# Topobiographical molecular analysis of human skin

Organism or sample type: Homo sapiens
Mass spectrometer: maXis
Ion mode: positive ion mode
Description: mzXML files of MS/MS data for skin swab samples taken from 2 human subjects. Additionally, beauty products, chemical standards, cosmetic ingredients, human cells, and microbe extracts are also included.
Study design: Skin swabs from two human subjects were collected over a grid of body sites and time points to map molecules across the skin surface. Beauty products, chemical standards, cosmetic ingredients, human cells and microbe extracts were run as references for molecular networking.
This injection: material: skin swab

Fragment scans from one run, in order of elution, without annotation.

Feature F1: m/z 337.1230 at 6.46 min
127.075   1000
142.936   652
246.597   870

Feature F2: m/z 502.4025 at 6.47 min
91.053   52
103.053   48
121.064   93
133.086   179
134.088   59
147.116   50
166.088   45
175.098   52
177.111   147
221.130   59
226.111   57
239.147   61
243.135   48
271.158   73
289.193   45
291.233   166
315.178   77
331.224   48
335.255   66
338.204   54
359.209   401
360.209   134
393.199   52
406.248   61
485.348   1000
486.349   311
487.355   86
499.374   50

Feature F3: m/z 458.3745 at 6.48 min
104.063   67
119.052   77
121.064   67
133.085   133
141.116   70
163.078   67
176.992   70
177.110   137
191.107   74
192.850   81
196.119   77
212.140   95
261.216   67
279.169   74
310.048   67
315.180   1000
316.183   182
317.185   67
324.188   70
335.245   70
342.234   70
349.161   67
353.151   67
363.314   84
389.172   81
428.274   77
441.322   411
442.326   147

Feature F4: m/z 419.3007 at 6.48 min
105.033   356
121.091   422
133.083   467
136.074   356
163.075   1000
165.049   578
214.122   422
227.195   444
231.074   533
265.168   489
273.161   533
298.126   467
316.813   422
319.110   444
322.065   489
339.152   622
371.201   467
417.196   511
417.265   600
417.379   444

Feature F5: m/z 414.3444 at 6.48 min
121.071   67
147.077   67
164.113   70
165.090   190
166.093   77
177.112   88
183.112   88
193.088   81
209.122   56
233.155   67
249.783   67
271.155   1000
272.158   134
291.230   67
298.266   67
325.872   70
349.176   85
349.819   81
355.232   95
369.155   99
374.122   81
396.426   77
397.297   461
398.302   130

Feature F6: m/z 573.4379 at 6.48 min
102.065   303
124.080   618
133.087   1000
146.092   368
177.111   684
199.121   289
227.198   500
228.198   303
229.216   342
242.150   289
243.152   342
247.219   329
316.223   289
318.705   289
365.132   316
463.250   316
483.272   316
512.317   303
564.899   736
565.394   868
565.909   447
567.873   500
569.001   303
570.421   395
570.439   329
571.424   303
571.468   316
571.906   631

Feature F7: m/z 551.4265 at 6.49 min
97.103   163
102.071   177
133.084   565
134.092   184
147.077   170
177.116   184
221.144   279
227.204   184
243.153   211
265.165   231
277.096   177
283.741   177
289.156   231
291.737   231
357.765   157
453.396   157
458.790   177
461.275   279
474.758   157
498.603   170
522.632   177
542.881   1000
543.388   259
543.886   190
544.380   293
545.362   313
548.500   177
549.890   340

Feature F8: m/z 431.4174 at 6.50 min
109.099   32
116.081   44
133.085   36
141.111   34
156.096   36
177.116   43
254.141   36
311.295   1000
312.299   178
313.297   36
323.100   39
327.190   34
356.210   37
367.110   46
369.173   28
393.261   36
417.131   34
428.286   57
428.372   36
428.763   43
429.317   59
429.377   89

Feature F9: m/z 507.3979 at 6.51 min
117.089   42
133.085   154
177.112   63
221.134   46
258.245   38
301.282   38
309.285   34
377.223   52
406.242   44
407.336   69
408.336   34
414.766   54
415.265   35
417.241   45
424.363   255
425.367   139
426.358   42
429.318   1000
430.323   280
431.322   56
498.856   461
499.357   316
499.856   198
500.354   36
501.338   195
501.834   126
503.819   45
505.862   67

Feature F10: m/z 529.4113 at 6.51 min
133.086   306
240.134   139
295.272   127
317.708   168
328.198   127
330.185   133
339.165   133
339.726   133
353.132   185
377.215   121
385.263   185
411.310   220
437.781   127
452.397   185
455.282   127
482.365   127
504.257   156
512.361   139
520.811   202
520.872   659
521.368   1000
521.866   405
523.346   457
523.849   561
525.338   139
526.386   237
526.437   208
527.235   237

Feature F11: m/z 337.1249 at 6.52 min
127.081   1000
335.179   800
335.220   600

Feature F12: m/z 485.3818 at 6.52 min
133.086   210
169.194   58
177.110   110
217.099   56
227.196   72
232.129   68
257.243   84
301.272   61
318.201   63
384.241   58
384.734   75
392.750   131
395.231   70
407.337   341
408.335   86
446.219   59
465.373   63
468.327   66
476.843   1000
477.344   493
477.848   297
479.321   157
479.825   154
480.319   65
482.403   58
483.371   54
483.414   59
483.860   84

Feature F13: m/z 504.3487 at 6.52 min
89.060   69
133.084   278
135.081   69
177.112   220
199.127   85
221.139   217
230.156   71
243.152   71
257.243   177
265.164   151
280.108   90
295.693   108
359.201   93
406.248   98
407.337   1000
408.341   484
414.762   95
415.251   161
424.361   399
425.363   114
433.353   90
476.297   77
485.348   77
486.340   77
490.340   161
498.855   249
499.356   143
502.378   74

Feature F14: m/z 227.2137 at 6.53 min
95.086   103
97.065   57
97.100   74
101.060   65
107.086   131
109.101   248
111.079   224
111.117   103
115.076   68
121.102   322
122.106   76
123.116   88
125.096   163
125.133   79
129.092   98
135.117   431
139.112   239
149.132   267
153.127   351
154.131   109
163.940   58
167.143   137
171.137   58
191.178   1000
192.181   191
193.187   58
209.189   577
210.194   150

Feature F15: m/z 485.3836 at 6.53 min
133.086   157
227.199   115
228.205   90
239.150   85
257.248   143
271.167   78
296.196   71
384.238   101
392.749   88
393.261   131
393.758   78
395.221   152
401.800   92
407.335   258
408.329   81
468.827   81
476.843   1000
477.342   415
477.845   212
478.217   78
479.319   286
479.819   235
480.330   85
481.262   83
482.365   71
482.399   94
483.403   88
483.850   127

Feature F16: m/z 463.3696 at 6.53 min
102.067   53
133.086   122
177.113   93
232.125   58
257.246   48
279.102   36
318.202   63
357.773   35
362.222   124
362.726   59
363.307   40
370.742   90
371.744   52
373.211   77
435.234   42
445.222   37
446.317   120
446.821   61
447.339   39
447.375   34
454.829   1000
455.331   447
455.831   106
457.306   319
457.809   214
458.306   36
461.293   36
461.851   57

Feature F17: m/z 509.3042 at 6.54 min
127.077   54
133.085   118
135.088   54
136.002   58
152.000   49
162.008   54
177.111   56
199.129   54
213.224   86
218.044   64
232.130   137
243.158   62
246.192   54
257.246   75
262.101   64
265.165   94
280.111   71
294.214   69
301.269   86
406.247   58
429.317   1000
430.321   266
431.325   131
485.302   51
491.363   83
498.853   75
501.842   62
507.329   173

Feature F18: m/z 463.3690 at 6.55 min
144.076   56
166.093   56
177.112   140
188.105   58
221.139   119
232.126   58
253.212   74
295.694   58
316.222   58
333.185   74
362.221   179
370.740   88
371.230   107
371.895   58
373.215   121
375.230   56
380.280   56
385.255   56
410.815   56
429.301   81
446.315   79
453.829   56
454.828   1000
455.333   407
455.829   207
457.302   426
457.809   126
461.834   93

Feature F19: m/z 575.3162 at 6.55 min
105.034   532
107.084   426
142.938   1000
165.052   468
179.037   426
201.151   489
212.977   426
215.089   511
239.091   447
247.932   532
270.209   489
280.096   426
282.136   447
283.155   638
285.136   447
346.010   468
363.244   681
398.824   447
427.299   702
451.356   447
459.807   426
490.226   511
491.339   596
496.422   468
539.349   447
555.440   447
572.470   574
573.467   723

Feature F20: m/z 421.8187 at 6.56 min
133.085   80
177.115   145
199.123   54
210.114   62
221.137   87
232.134   78
243.151   103
253.216   62
254.142   78
257.245   87
283.222   65
301.272   56
305.232   71
318.195   100
329.185   257
329.688   177
330.193   63
340.208   69
399.738   69
402.289   83
410.810   377
411.303   446
413.281   1000
413.783   448
414.282   89
414.787   177
419.229   60
419.268   67

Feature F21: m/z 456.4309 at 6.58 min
133.086   1000
160.990   324
166.090   338
177.113   324
179.090   282
199.037   282
221.134   282
227.123   324
228.888   310
241.215   268
242.967   296
253.140   352
269.204   310
291.180   338
315.186   394
333.126   296
337.309   916
338.314   563
368.196   296
371.167   310
376.842   282
414.176   338
422.978   296
432.807   352
437.329   324
441.314   423
442.276   324
453.283   296

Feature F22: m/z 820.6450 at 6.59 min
129.129   741
130.086   704
133.088   778
237.158   704
249.170   778
257.257   852
261.120   741
263.146   482
515.363   741
528.832   889
585.879   704
623.287   704
718.430   741
720.756   852
737.510   741
803.561   889
804.572   1000
805.591   741
810.514   778
814.015   704
818.568   963

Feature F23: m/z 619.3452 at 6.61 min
146.090   222
149.017   211
175.134   222
195.057   244
222.197   222
239.083   311
277.099   222
317.168   211
319.201   178
327.204   211
354.227   289
354.841   211
365.149   189
416.270   222
499.149   266
499.361   1000
500.033   211
500.361   189
508.592   222
514.794   233
539.415   356
540.453   167
541.364   211
596.659   244
609.289   211
615.487   167
617.250   233
617.423   222

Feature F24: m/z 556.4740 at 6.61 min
117.091   92
133.084   168
168.180   118
177.113   323
201.112   88
221.134   189
265.167   122
271.272   88
274.181   101
276.725   109
296.192   126
301.282   118
315.292   88
342.759   92
371.229   420
371.316   88
372.228   105
418.118   88
450.262   109
450.781   88
470.289   101
530.873   92
539.413   1000
540.421   307
541.364   92
549.885   298
550.386   143
551.398   109

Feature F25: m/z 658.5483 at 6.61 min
105.069   168
133.089   210
135.130   168
168.066   185
173.091   168
184.121   185
188.100   218
239.084   193
261.129   202
265.166   185
307.260   252
315.290   319
318.173   176
342.200   193
346.720   185
354.197   176
371.247   176
453.332   185
459.282   555
466.241   193
469.289   176
543.379   202
561.273   193
561.393   580
562.409   176
641.481   1000
642.489   756
653.433   202

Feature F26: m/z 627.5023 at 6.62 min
131.069   216
133.087   1000
161.116   119
169.196   174
175.096   128
177.111   647
178.117   188
213.220   294
221.136   463
228.212   119
241.217   165
257.247   619
258.250   243
265.169   161
301.277   427
309.192   138
327.194   170
353.220   197
415.254   174
459.283   326
477.382   119
521.396   119
539.406   147
545.307   115
558.699   115
612.436   124
618.901   151
619.054   115

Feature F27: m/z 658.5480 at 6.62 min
127.032   119
133.084   135
139.071   109
175.103   150
176.093   119
177.109   145
215.056   104
219.873   130
267.991   109
276.990   140
277.089   119
283.178   119
308.268   109
333.194   124
370.860   114
426.838   109
431.179   119
542.775   130
543.388   363
558.906   145
561.396   524
562.406   233
577.373   238
641.482   1000
642.498   363
643.503   124
656.252   114
656.934   114

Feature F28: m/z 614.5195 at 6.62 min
133.087   215
159.121   134
161.121   174
177.109   215
183.211   154
206.950   161
231.194   221
233.170   134
241.219   322
271.256   141
272.272   141
293.224   154
315.288   168
337.102   215
353.214   195
362.981   188
376.155   148
415.257   470
434.732   148
447.244   161
568.995   141
571.255   161
576.303   154
591.803   188
597.458   1000
598.463   483
611.922   154
612.470   141

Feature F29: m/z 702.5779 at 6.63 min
155.097   128
207.025   101
221.134   117
232.872   122
237.148   101
237.185   112
242.218   106
258.009   149
269.244   106
271.258   106
293.172   101
307.256   128
315.289   112
347.246   101
353.210   106
356.228   122
365.140   170
375.257   117
605.423   261
607.422   106
628.723   112
645.342   112
652.427   106
685.505   1000
686.512   207
687.523   133
691.081   122
698.454   122

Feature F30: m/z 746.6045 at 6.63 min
135.097   288
159.960   303
162.908   333
193.078   333
211.144   364
212.142   379
249.183   303
253.150   333
266.155   349
266.178   409
280.126   288
283.263   379
292.056   364
307.260   318
323.017   288
331.183   303
343.212   303
372.950   364
383.260   303
430.209   288
547.349   333
550.352   288
663.347   470
702.632   333
722.058   288
729.533   1000
730.532   591
742.431   303

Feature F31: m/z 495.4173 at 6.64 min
102.065   87
117.090   120
133.086   877
161.120   156
169.195   134
177.113   1000
188.104   145
190.115   141
210.126   196
213.218   138
221.136   330
227.198   123
232.130   112
243.153   94
257.247   283
267.169   91
298.169   94
301.273   359
309.199   105
310.170   123
323.135   94
327.202   612
328.200   138
392.750   250
395.226   308
395.729   196
484.419   91
487.331   149

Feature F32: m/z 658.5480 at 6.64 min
125.094   214
133.085   350
144.076   272
146.100   262
163.022   233
177.111   427
185.135   223
187.109   194
190.999   223
215.138   214
272.265   243
298.166   204
309.198   214
321.757   223
359.248   243
434.210   214
459.283   320
468.682   194
512.262   194
561.400   805
562.402   378
579.376   272
598.458   243
613.335   204
641.485   1000
642.486   301
654.110   243
656.421   243

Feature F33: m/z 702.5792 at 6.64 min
134.007   61
146.112   67
167.107   64
183.208   58
221.132   61
223.170   64
233.069   58
234.082   67
245.173   61
271.268   58
276.054   58
283.108   58
293.087   75
295.269   64
313.280   101
333.115   61
365.131   165
403.219   64
587.408   145
605.423   1000
606.430   403
607.433   186
659.373   99
685.385   64
685.508   215
689.999   64
698.885   67
700.731   61

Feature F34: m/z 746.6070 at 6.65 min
102.059   153
113.055   167
121.067   280
133.089   153
141.118   140
177.112   167
183.210   107
198.134   200
231.198   147
258.141   147
265.165   133
277.089   140
296.189   133
315.300   140
327.183   153
415.257   200
432.228   127
460.054   160
516.171   147
576.728   140
585.609   153
649.450   1000
649.727   107
650.451   374
651.455   107
663.340   127
729.540   374
742.761   133

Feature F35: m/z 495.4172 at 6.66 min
131.065   137
133.085   926
166.095   176
169.197   234
177.112   1000
188.104   172
210.114   211
221.137   246
227.249   109
234.176   105
239.146   121
241.216   273
243.152   270
257.246   414
261.094   105
265.166   211
283.175   211
301.275   227
302.289   141
309.190   109
327.205   336
384.237   137
395.226   168
395.729   145
416.266   105
451.361   156
483.864   125
486.327   168

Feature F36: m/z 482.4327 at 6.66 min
102.067   73
133.085   91
146.093   88
155.096   76
177.110   144
178.120   114
183.208   67
221.139   152
226.817   65
227.242   117
239.156   62
241.217   73
265.158   73
269.252   65
271.262   85
283.175   537
315.287   97
322.810   70
377.323   85
384.736   67
449.328   76
450.283   106
465.278   67
465.379   1000
466.381   217
467.389   70
479.309   65
480.791   65

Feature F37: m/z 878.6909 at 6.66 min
129.070   647
177.111   882
192.006   676
195.101   559
234.827   618
271.269   970
307.264   618
308.268   588
316.314   735
355.220   529
365.143   647
424.291   618
497.866   559
532.142   588
582.295   471
646.950   970
700.821   706
751.499   618
777.617   647
781.549   441
782.535   706
802.445   618
829.500   588
861.597   676
861.640   1000
862.608   823
874.531   559
876.521   676

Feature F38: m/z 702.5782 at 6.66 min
133.085   252
177.111   313
187.030   191
223.144   174
232.124   209
233.070   148
265.022   200
265.167   304
266.178   165
277.089   165
307.271   174
337.103   235
365.133   322
391.284   191
417.248   235
494.921   200
503.296   296
525.290   174
541.327   200
587.136   191
587.416   278
592.834   183
605.420   1000
606.426   704
607.427   243
670.395   200
685.517   522
686.515   469

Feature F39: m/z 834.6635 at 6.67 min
133.082   607
145.028   344
175.090   328
177.112   656
212.128   311
219.120   328
221.135   328
265.167   361
294.143   344
309.190   328
309.278   344
372.658   344
397.242   311
485.304   229
530.312   229
573.339   361
627.169   328
675.433   410
737.502   771
738.507   246
751.393   623
803.036   311
817.484   459
817.598   1000
818.586   557
819.611   246

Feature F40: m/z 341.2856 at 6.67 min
105.034   468
115.964   234
151.109   185
162.966   161
163.074   1000
164.075   145
201.151   161
339.104   419

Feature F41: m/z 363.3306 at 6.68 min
97.993   382
105.031   338
125.132   353
133.086   765
141.970   280
163.074   691
164.081   191
169.196   382
177.108   309
195.124   1000
196.124   471
243.094   309
327.277   309
330.243   280
361.232   191

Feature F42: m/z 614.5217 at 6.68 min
114.136   189
127.146   172
134.108   156
135.996   180
177.087   156
177.114   320
207.134   172
227.196   164
243.150   189
267.178   156
271.258   172
279.158   180
281.212   172
287.188   180
298.874   156
329.213   156
395.192   180
397.241   172
415.250   336
445.892   180
498.155   156
499.318   156
540.292   164
587.811   156
593.227   156
597.457   1000
598.463   901
612.026   197

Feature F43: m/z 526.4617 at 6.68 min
133.084   201
153.088   97
169.035   72
175.092   68
189.089   79
195.118   86
210.126   86
221.136   133
235.932   86
239.081   72
255.232   72
262.136   86
265.164   79
266.172   72
309.195   68
310.167   68
315.290   72
327.201   421
328.205   176
335.186   72
371.240   72
401.039   83
435.139   68
465.383   90
493.380   83
508.384   79
509.406   1000
510.408   342

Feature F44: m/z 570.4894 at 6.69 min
113.131   76
133.085   148
134.091   91
141.087   87
144.105   76
173.073   87
177.112   213
183.122   72
221.128   91
227.193   148
239.146   84
265.155   137
275.183   72
282.243   110
309.199   91
309.283   72
311.207   84
328.205   95
371.231   365
372.227   76
397.769   91
408.169   80
535.280   76
553.432   1000
553.617   87
554.438   540
559.889   87
568.454   80

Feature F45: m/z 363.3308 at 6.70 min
133.086   949
133.107   641
163.077   436
164.076   539
166.089   539
195.060   513
195.124   1000
250.085   487
251.092   385
257.244   487
360.946   487

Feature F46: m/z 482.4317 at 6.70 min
115.077   111
131.113   92
133.083   207
146.117   119
149.126   96
166.085   111
177.113   218
185.016   80
186.123   100
192.108   80
215.999   77
221.139   119
221.164   77
222.147   84
227.207   92
239.157   103
243.153   165
283.177   751
284.176   215
345.696   92
377.216   80
381.716   80
445.829   103
459.287   96
465.379   1000
466.383   314
467.384   111
480.350   80

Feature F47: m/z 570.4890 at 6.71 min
113.135   120
117.088   115
127.148   120
133.084   229
139.076   104
159.099   131
169.192   115
175.142   104
177.107   213
183.208   109
189.037   104
247.169   109
266.107   142
271.312   120
309.201   131
311.179   137
311.305   120
325.206   104
337.951   158
343.242   104
346.228   104
371.229   393
372.231   137
373.226   104
538.338   109
553.431   1000
554.434   530
568.449   229

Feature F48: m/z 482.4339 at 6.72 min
133.084   164
161.119   61
171.132   64
177.111   182
177.148   61
183.206   76
207.128   64
221.139   106
227.201   58
227.243   70
230.153   82
239.152   64
252.167   67
283.173   508
284.175   176
287.137   61
315.289   97
337.209   67
340.210   70
359.169   70
384.237   73
384.744   115
441.812   70
447.291   76
465.379   1000
466.381   365
467.382   70
480.284   61

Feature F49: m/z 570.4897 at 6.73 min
113.133   92
128.085   96
133.086   200
134.087   100
175.098   77
177.115   196
183.213   127
200.047   88
221.145   92
232.051   92
255.227   88
267.161   135
271.271   115
272.264   85
291.727   88
318.669   88
371.227   796
372.231   108
383.225   88
401.712   88
509.410   96
536.679   92
536.826   96
553.432   1000
553.855   85
554.435   492
555.429   112
568.005   85

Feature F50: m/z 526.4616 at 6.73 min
113.062   78
121.102   74
133.086   217
135.100   81
146.095   78
177.111   159
183.211   132
184.213   78
221.140   78
222.140   97
227.196   155
227.236   85
267.152   85
283.171   109
288.003   101
306.149   93
327.202   500
331.183   101
339.297   109
347.116   85
361.981   81
389.269   112
423.235   81
491.278   97
501.128   89
509.404   1000
510.410   287
511.408   174

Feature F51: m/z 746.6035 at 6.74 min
149.017   275
150.948   420
166.006   319
183.213   290
222.013   391
227.201   406
237.124   304
237.145   275
272.259   333
305.169   319
306.194   333
309.182   493
353.207   333
397.301   290
419.241   362
445.287   290
472.344   304
481.160   333
505.311   304
553.322   319
624.577   304
653.469   319
698.055   304
729.538   1000
730.537   449
738.660   290
739.039   290
744.139   333
